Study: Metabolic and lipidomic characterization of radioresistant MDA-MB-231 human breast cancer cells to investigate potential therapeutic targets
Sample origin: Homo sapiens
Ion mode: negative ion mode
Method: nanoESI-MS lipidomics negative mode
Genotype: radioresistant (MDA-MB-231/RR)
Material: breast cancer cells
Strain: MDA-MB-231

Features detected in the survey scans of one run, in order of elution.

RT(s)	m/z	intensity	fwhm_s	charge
47	617.3	2.5e3	7	-
47	601.2	2.5e3	7	-
47	807.6	6.8e3	12	-
47	613.1	5.3e3	1	-
47	580.3	4.4e3	9	-
47	615.6	3.7e3	3	-
47	581.2	3.0e3	3	-
47	1062.7	2.8e3	10	-
47	785.2	6.6e3	4	-
47	761.1	5.7e3	12	-
47	596.5	4.6e3	2	-
47	550.4	4.0e3	4	-
47	600.3	3.6e3	13	-
47	539.9	3.4e3	14	-
47	598.5	3.2e3	7	-
47	592.8	2.9e3	1	-
47	623.3	2.5e3	2	-
47	568.3	4.7e3	1	-
47	721.5	3.6e3	2	-
47	1038.3	3.3e3	4	-
47	750.7	2.5e3	2	-
47	511.3	5.4e3	4	-
47	784.8	4.5e3	7	-
47	764.6	3.0e3	4	-
47	618.2	2.8e3	11	-
47	1069.6	2.5e3	3	-
48	567.2	5.4e3	9	-
48	835.5	4.1e3	8	-
48	758.3	3.7e3	1	-
48	633.2	3.3e3	3	-
48	598.6	2.7e3	6	-
48	642.3	2.5e3	3	-
48	595.2	5.2e3	6	-
48	775.5	4.0e3	2	1
48	863.6	3.6e3	3	-
48	888.6	3.4e3	11	-
48	599.1	3.0e3	11	-
48	761.6	5.4e3	2	-
48	533.2	3.2e3	17	-
48	746.6	2.4e3	6	-
